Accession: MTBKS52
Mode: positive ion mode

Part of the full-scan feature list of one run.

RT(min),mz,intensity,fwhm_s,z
13.79,187.987,7.5e0,4,-
13.79,149.021,4.1e0,4,-
13.80,272.893,8.1e0,3,-
13.80,109.517,6.1e0,6,-
13.81,101.068,1.8e1,7,-
13.81,751.497,1.3e1,5,-
13.81,114.015,1.2e1,3,-
13.81,313.909,1.1e1,5,-
13.82,101.510,1.4e1,4,-
13.82,707.505,9.1e0,5,-
13.83,115.967,2.8e1,20,-
13.84,394.344,5.1e0,4,-
13.85,241.881,2.7e1,7,-
13.85,112.970,8.1e0,4,-
13.85,100.954,6.1e0,7,-
13.86,114.018,9.4e0,3,-
13.87,113.968,2.8e1,18,-
13.87,101.969,1.1e1,3,-
13.87,149.027,1.0e1,3,-
13.88,243.885,3.9e1,10,-
13.89,223.991,3.7e1,17,-
13.89,101.071,2.1e1,12,-
13.89,178.984,6.1e0,5,-
13.89,125.983,5.1e0,3,-
13.89,100.010,1.7e1,6,-
13.89,256.913,1.0e1,5,-
13.89,130.971,4.3e0,3,-
13.90,113.016,3.8e1,41,-
13.90,144.982,1.5e1,12,-
13.90,166.994,5.9e0,4,-
13.92,115.969,2.7e1,3,-
13.92,142.988,2.3e1,4,-
13.92,165.990,2.2e1,9,-
13.92,145.967,2.2e1,4,-
13.93,702.543,1.3e1,11,-
13.93,111.738,4.1e0,4,-
13.94,117.963,1.3e1,8,-
13.94,202.994,6.1e0,5,-
13.94,112.516,3.0e1,9,-
13.94,101.008,1.2e1,9,-
13.94,153.964,1.1e1,3,-
13.95,110.022,2.8e1,5,-
13.95,291.892,8.1e0,4,-
13.95,708.494,6.1e0,5,-
13.95,101.965,5.9e0,6,-
13.95,102.509,5.1e0,5,-
13.96,108.961,5.1e0,6,-
13.97,101.506,1.2e1,12,-
13.97,112.082,7.1e0,3,-
13.98,115.964,2.5e1,10,-
13.98,149.023,9.1e0,6,-
13.98,526.419,7.6e0,3,-
13.99,144.990,1.2e1,6,-
13.99,128.954,8.1e0,4,-
14.00,140.958,1.9e1,17,-
14.00,144.984,1.6e1,4,-
14.00,101.511,1.5e1,5,-
14.01,108.019,3.0e0,3,-
14.02,112.519,3.6e1,6,-
14.02,131.530,4.1e0,5,-
14.03,111.795,4.5e0,5,-
14.04,195.996,1.1e1,4,-
14.04,746.558,1.0e1,5,-
14.04,446.132,8.1e0,3,-
14.04,244.904,6.1e0,6,-
14.05,114.018,1.1e1,9,-
14.05,663.483,6.1e0,4,-
14.05,241.886,3.2e1,8,-
14.05,145.960,2.3e1,7,-
14.07,113.965,3.2e1,17,-
14.07,452.426,1.0e1,5,-
14.07,110.521,5.1e0,6,-
14.08,113.019,3.2e1,8,-
14.09,154.969,1.6e1,3,-
14.09,313.907,1.0e1,3,-
14.09,153.985,4.1e0,6,-
14.10,100.012,2.6e1,49,-
14.10,138.980,1.4e1,3,-
14.10,112.961,7.7e0,3,-
14.10,144.989,1.3e1,5,-
14.11,110.018,3.6e1,16,-
14.11,526.416,1.6e1,3,-
14.11,100.956,1.0e1,7,-
14.12,111.864,4.4e0,4,-
14.13,422.370,1.1e1,5,-
14.13,183.967,1.0e1,8,-
14.14,142.991,2.3e1,21,-
14.14,224.997,9.1e0,6,-
14.15,245.880,2.6e1,13,-
14.15,124.962,8.1e0,5,-
14.15,101.963,4.1e0,4,-
14.16,101.506,1.0e1,9,-
14.16,165.987,2.2e1,5,-
14.16,109.521,6.1e0,6,-
14.17,145.957,2.1e1,5,-
14.17,795.539,5.1e0,5,-
14.19,117.964,1.4e1,4,-
14.19,140.956,1.2e1,3,-
14.19,702.526,1.2e1,5,-
14.20,101.073,2.0e1,5,-
14.20,113.512,7.4e0,2,-
14.20,101.015,6.1e0,5,-
14.20,617.591,4.1e0,5,-
14.22,101.069,2.0e1,5,-
14.22,108.962,5.1e0,5,-
14.24,128.957,1.1e1,7,-
14.24,391.328,6.1e0,4,-
14.25,616.402,1.1e1,2,-
14.25,286.899,8.1e0,3,-
14.26,145.959,2.2e1,4,-
14.26,453.411,6.1e0,5,-
14.26,147.954,6.0e0,7,-
14.27,163.993,6.1e0,4,-
14.27,468.463,5.6e0,3,-
14.28,241.886,3.8e1,4,-
14.28,526.425,1.7e1,6,-
14.28,138.987,1.1e1,4,-
14.28,111.965,5.1e0,3,-
14.29,284.914,3.3e1,9,-
14.29,137.965,1.2e1,5,-
14.29,244.879,1.1e1,3,-
14.29,258.903,7.5e0,6,-
14.30,466.259,1.5e1,10,-
14.30,539.198,1.4e1,3,-
14.30,185.990,1.0e1,3,-
14.31,159.971,9.6e0,6,-
14.32,241.882,3.6e1,4,-
14.32,114.078,3.0e0,3,-
14.33,746.572,5.1e0,4,-
14.33,378.359,4.1e0,3,-
14.34,186.982,3.8e1,5,-
14.34,165.988,1.7e1,6,-
14.34,117.956,9.1e0,8,-
14.36,154.981,2.4e1,4,-
14.37,543.176,4.1e0,5,-
14.38,113.968,2.4e1,10,-
14.38,101.508,1.3e1,10,-
14.38,453.790,9.1e0,5,-
14.39,494.481,8.1e0,7,-
14.40,286.906,1.5e1,7,-
14.40,137.968,1.0e1,6,-
14.40,246.881,8.1e0,4,-
14.41,224.992,1.0e1,5,-
14.41,494.824,5.1e0,5,-
14.42,715.211,1.2e1,3,-
14.43,154.962,1.1e1,5,-
14.43,128.951,7.1e0,4,-
14.43,113.518,6.1e0,4,-
14.43,180.973,5.1e0,4,-
14.43,114.017,1.4e1,5,-
14.43,117.960,1.3e1,3,-
14.43,399.309,1.2e1,6,-
14.44,113.963,2.0e1,9,-
14.44,101.958,1.0e1,3,-
14.44,125.965,9.7e0,6,-
14.44,562.524,7.1e0,3,-
14.44,167.985,6.6e0,4,-
14.45,465.255,3.9e1,5,-
14.46,112.520,3.2e1,6,-
14.46,101.008,1.2e1,6,-
14.46,102.125,9.1e0,4,-
14.47,142.995,2.3e1,4,-
14.47,103.960,6.1e0,5,-
14.47,110.519,6.1e0,14,-
14.48,284.914,2.8e1,4,-
14.48,468.439,1.0e1,6,-
14.48,306.899,5.1e0,4,-
14.49,130.965,8.1e0,3,-
14.49,102.128,1.5e1,4,-
14.49,482.461,1.0e1,4,-
14.49,101.964,5.1e0,4,-
14.49,109.962,4.1e0,5,-
14.49,640.157,3.0e0,6,-
14.51,447.252,3.4e1,19,-
14.51,178.998,1.1e1,5,-
14.51,369.172,6.1e0,6,-
14.52,453.789,1.2e1,3,-
14.52,101.513,1.2e1,3,-
14.52,492.452,9.1e0,5,-
14.52,490.425,6.1e0,4,-
14.53,142.992,2.2e1,5,-
14.53,109.517,6.1e0,10,-
14.53,102.509,5.7e0,2,-
14.53,422.382,5.1e0,3,-
14.53,167.986,5.1e0,4,-
14.54,311.261,1.3e1,5,-
14.54,223.987,3.8e1,4,-
14.54,286.912,1.8e1,3,-
14.54,114.016,1.3e1,6,-
14.54,124.963,5.1e0,7,-
14.54,100.108,4.1e0,4,-
14.55,113.016,3.8e1,33,-
14.55,101.011,1.2e1,4,-
14.56,144.983,1.6e1,6,-
14.56,146.979,5.1e0,6,-
14.57,715.212,9.1e0,7,-
14.57,658.512,8.1e0,5,-
14.57,570.476,7.1e0,3,-
14.57,546.497,7.1e0,4,-
14.57,608.611,6.1e0,4,-
14.57,537.164,3.0e0,5,-
14.58,465.258,3.3e1,7,-
14.58,186.987,2.7e1,4,-
14.58,618.588,7.1e0,6,-
14.59,282.909,1.0e1,6,-
14.60,520.483,8.1e0,3,-
14.60,102.126,1.2e1,8,-
14.60,113.525,5.1e0,3,-
14.61,103.954,6.9e0,4,-
14.63,580.597,9.1e0,4,-
14.63,646.650,5.1e0,8,-
14.65,101.507,1.5e1,3,-
14.65,616.580,5.1e0,5,-
14.65,795.548,3.0e0,3,-
14.65,286.907,2.0e1,6,-
14.65,270.101,9.0e0,4,-
14.65,242.870,8.2e0,3,-
14.66,636.299,9.1e0,4,-
14.67,468.443,1.5e1,5,-
14.67,780.231,7.1e0,2,-
14.68,659.288,1.4e1,6,-
14.68,538.538,1.1e1,4,-
14.68,101.967,8.1e0,4,-
14.69,465.270,3.5e1,4,-
14.69,448.258,1.0e1,9,-
14.69,188.976,8.1e0,4,-
14.69,454.455,7.1e0,4,-
14.69,109.018,5.1e0,5,-
14.69,101.963,5.1e0,5,-
14.70,158.968,2.4e1,4,-
14.70,512.466,5.1e0,3,-
14.71,682.358,9.1e0,3,-
14.71,117.965,1.1e1,4,-
14.71,109.521,7.1e0,5,-
14.72,313.275,2.5e1,5,-
14.72,101.008,1.3e1,2,-
14.72,639.143,1.1e1,4,-
14.72,128.959,8.1e0,4,-
14.73,465.261,3.3e1,7,-
14.74,510.511,1.1e1,3,-
14.74,285.920,1.0e1,4,-
14.75,101.011,1.2e1,5,-
14.75,112.087,7.5e0,4,-
14.75,124.958,5.1e0,4,-
14.75,100.070,5.1e0,3,-
14.76,100.014,2.1e1,7,-
14.76,256.911,1.7e1,4,-
14.77,113.014,2.9e1,3,-
14.77,338.352,1.1e1,6,-
14.78,494.807,1.8e1,5,-
14.78,620.614,1.3e1,4,-
14.78,927.225,1.2e1,3,-
14.78,483.288,6.1e0,4,-
14.78,180.000,4.1e0,6,-
14.79,100.964,1.2e1,4,-
14.80,245.883,3.3e1,7,-
14.80,494.463,1.0e1,5,-
14.80,535.501,5.1e0,3,-
14.81,183.968,1.2e1,4,-
14.81,114.077,4.1e0,6,-
14.82,101.511,1.3e1,11,-
14.82,282.904,2.2e1,3,-
14.84,507.476,9.1e0,6,-
14.84,516.475,6.1e0,5,-
14.84,108.019,3.0e0,4,-
14.85,592.591,1.2e1,4,-
14.86,452.407,9.1e0,5,-
14.86,109.019,3.0e0,5,-
14.87,165.993,2.6e1,4,-
14.87,113.965,2.4e1,20,-
14.87,606.593,1.5e1,3,-
14.87,100.959,1.5e1,4,-
14.87,468.452,1.5e1,5,-
14.87,539.200,1.3e1,4,-
14.87,183.956,1.2e1,4,-
14.88,564.534,1.4e1,5,-
14.88,313.907,1.4e1,3,-
14.88,539.543,6.1e0,3,-
14.88,690.615,5.7e0,4,-
14.89,505.235,1.4e1,5,-
14.89,224.987,1.1e1,4,-
14.89,928.255,6.7e0,4,-
14.90,508.486,1.4e1,8,-
14.90,540.541,1.0e1,7,-
14.90,101.964,8.8e0,4,-
14.91,536.527,1.5e1,4,-
14.91,552.544,1.4e1,4,-
14.91,113.519,8.0e0,4,-
14.92,145.955,3.8e1,13,-
14.92,154.973,1.9e1,2,-
14.92,494.471,1.6e1,5,-
14.92,110.521,9.3e0,4,-
14.93,272.889,6.1e0,5,-
14.94,313.274,1.7e1,4,-
14.94,161.975,8.7e0,4,-
14.94,140.463,5.1e0,6,-
14.95,163.992,1.5e1,4,-
14.95,183.968,1.4e1,6,-
14.95,602.565,9.1e0,5,-
14.95,530.477,7.1e0,9,-
14.95,500.518,6.1e0,4,-
14.96,456.444,6.6e0,4,-
14.97,286.912,3.4e1,3,-
14.97,101.010,2.6e1,6,-
14.97,596.622,9.1e0,6,-
14.97,551.536,8.1e0,4,-
14.98,247.879,9.0e0,5,-
14.98,138.976,3.8e1,7,-
14.98,480.447,1.6e1,4,-
14.98,464.426,9.9e0,6,-
14.99,109.520,1.6e1,9,-
14.99,578.556,1.5e1,6,-
14.99,156.988,1.4e1,5,-
14.99,715.202,1.3e1,5,-
14.99,572.512,9.1e0,7,-
14.99,101.967,8.1e0,4,-
14.99,672.637,8.1e0,4,-
15.00,256.919,1.9e1,3,-
15.00,111.616,7.1e0,4,-
15.02,137.968,1.5e1,4,-
15.02,124.964,1.3e1,8,-
15.02,608.616,1.3e1,6,-
15.02,644.616,9.1e0,3,-
15.03,550.529,1.8e1,6,-
15.03,534.507,1.7e1,4,-
15.03,103.960,1.4e1,5,-
15.04,224.986,2.0e1,5,-
15.04,282.910,1.8e1,5,-
15.04,596.642,1.4e1,5,-
15.04,242.906,1.1e1,5,-
15.04,588.537,1.1e1,7,-
15.04,101.009,3.6e1,3,-
15.04,494.476,1.6e1,4,1
15.04,562.544,1.5e1,4,-
15.04,565.536,6.1e0,5,-
15.05,100.955,2.1e1,2,-
15.05,117.959,1.8e1,8,-
15.05,608.605,1.3e1,4,-
15.06,167.989,2.0e1,10,-
15.06,102.129,1.9e1,13,-
15.06,185.991,1.4e1,10,-
15.06,530.466,7.1e0,5,-
15.07,592.587,1.8e1,3,-
15.07,632.623,1.5e1,5,-
15.07,195.995,1.1e1,4,-
15.07,354.939,1.1e1,13,-
15.07,470.465,7.1e0,5,-
15.07,161.975,6.4e0,5,-
15.08,163.992,1.9e1,6,-
15.08,580.582,1.5e1,7,-
15.09,100.959,2.4e1,3,-
15.09,257.907,6.8e0,5,-
15.09,239.884,6.1e0,4,-
15.09,478.437,5.1e0,4,-
15.10,576.544,1.5e1,6,-
15.10,240.887,1.3e1,7,-
15.10,609.632,1.1e1,8,-
15.11,634.618,1.7e1,6,-
15.11,636.640,1.5e1,5,-
15.11,560.499,1.1e1,4,-
15.11,558.496,8.1e0,5,-
15.12,302.906,1.9e1,4,-
15.12,111.909,1.7e1,5,-
15.12,639.157,1.5e1,6,-
15.12,111.409,8.8e0,3,-
15.12,672.657,7.1e0,3,-
15.13,564.559,2.3e1,7,-
15.13,451.799,8.1e0,5,-
15.14,114.017,2.5e1,6,-
15.14,163.996,2.2e1,6,-
15.14,154.987,1.9e1,5,-
15.14,124.969,1.6e1,5,-
15.14,187.985,9.9e0,7,-
15.14,180.968,8.0e0,4,-
15.14,510.494,2.1e1,9,-
15.14,552.543,1.8e1,5,-
15.14,618.593,1.7e1,4,-
15.14,128.956,1.2e1,12,-
15.15,927.240,1.2e1,3,-
15.16,110.520,1.9e1,30,-
15.16,608.614,1.8e1,3,-
15.16,692.684,9.1e0,6,-
15.18,158.965,3.3e1,10,-
15.18,562.549,2.1e1,5,-
15.18,715.221,1.5e1,4,-
15.18,101.964,1.4e1,4,-
15.18,188.978,1.4e1,4,-
15.18,646.620,1.3e1,3,-
15.19,140.957,2.9e1,9,-
15.19,540.556,2.2e1,5,-
15.19,526.521,1.9e1,4,-
15.19,102.512,1.5e1,4,-
15.19,111.693,1.1e1,3,-
15.20,244.886,2.4e1,7,-
15.20,207.019,1.1e1,3,-
15.20,102.093,1.0e1,9,-
15.20,514.517,8.1e0,4,-
15.20,512.513,1.6e1,6,-
15.20,638.654,1.4e1,4,-
15.20,480.455,1.1e1,4,-
